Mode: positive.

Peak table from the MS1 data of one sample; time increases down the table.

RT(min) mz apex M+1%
15.86 563.538 5.7e1 -
15.86 589.551 5.2e1 -
15.86 637.635 4.8e1 -
15.86 631.598 4.7e1 -
15.86 535.500 3.7e1 -
15.86 544.486 3.6e1 -
15.86 427.331 3.3e1 -
15.86 146.978 2.9e1 -
15.86 693.709 2.7e1 -
15.86 660.641 7.2e1 -
15.86 670.622 4.4e1 -
15.86 643.595 3.9e1 -
15.86 186.982 3.7e1 -
15.87 593.570 7.8e1 -
15.87 664.665 7.2e1 -
15.87 678.689 5.7e1 -
15.87 589.540 4.8e1 -
15.87 645.603 4.2e1 -
15.87 541.551 4.1e1 -
15.87 687.652 2.7e1 -
15.87 597.240 1.7e1 -
15.88 565.546 6.6e1 -
15.88 623.628 5.9e1 -
15.88 226.952 5.2e1 -
15.88 549.518 5.2e1 -
15.88 598.614 4.2e1 -
15.88 611.615 3.4e1 -
15.88 519.463 2.5e1 -
15.88 186.147 1.8e1 -
15.88 265.962 1.8e1 -
15.88 471.473 1.7e1 -
15.89 558.506 5.4e1 -
15.89 633.611 5.0e1 -
15.89 572.506 4.3e1 -
15.89 597.607 3.9e1 -
15.89 659.611 3.8e1 -
15.89 680.689 3.4e1 -
15.89 668.591 2.8e1 -
15.89 655.597 2.7e1 -
15.89 483.475 2.2e1 -
15.90 522.497 8.7e1 -
15.90 487.349 2.8e1 -
15.90 421.321 2.0e1 -
15.91 512.508 6.0e1 -
15.91 441.317 5.0e1 -
15.91 485.344 4.6e1 -
15.91 675.658 4.0e1 -
15.91 597.225 1.9e1 -
15.91 520.480 7.1e1 -
15.91 614.551 6.6e1 -
15.91 498.498 5.8e1 -
15.91 635.625 5.4e1 -
15.91 339.182 4.6e1 -
15.91 704.699 4.0e1 -
15.91 518.470 3.9e1 -
15.91 673.638 3.2e1 -
15.91 756.709 2.5e1 -
15.91 657.589 2.5e1 -
15.92 560.508 7.3e1 -
15.92 666.670 5.3e1 -
15.92 537.518 5.3e1 -
15.92 494.463 5.2e1 -
15.92 558.496 4.5e1 -
15.92 112.515 3.7e1 -
15.92 700.669 3.4e1 -
15.92 559.495 3.3e1 -
15.92 671.615 3.2e1 -
15.92 732.714 2.8e1 -
15.92 142.990 2.6e1 -
15.92 129.988 1.8e1 -
15.93 624.621 8.4e1 -
15.93 553.552 6.8e1 -
15.93 556.575 5.0e1 -
15.93 456.455 2.9e1 -
15.93 693.688 2.2e1 -
15.93 517.449 2.0e1 -
15.94 705.677 2.8e1 -
15.94 696.635 2.6e1 -
15.94 545.477 2.5e1 -
15.94 571.496 2.3e1 -
15.95 706.712 4.6e1 -
15.95 573.514 4.3e1 -
15.95 482.471 4.1e1 -
15.95 521.484 3.3e1 -
15.95 715.670 3.1e1 -
15.95 727.695 1.9e1 -
15.96 184.986 7.4e1 -
15.96 605.576 6.4e1 -
15.97 593.574 8.0e1 -
15.97 686.653 5.6e1 -
15.97 535.493 4.4e1 -
15.97 667.670 2.5e1 -
15.97 699.653 1.9e1 -
15.97 685.633 1.9e1 -
15.97 650.656 8.0e1 47
15.97 702.689 4.3e1 -
15.97 480.451 4.3e1 -
15.97 670.611 4.2e1 -
15.97 691.683 3.1e1 -
15.97 514.520 2.9e1 -
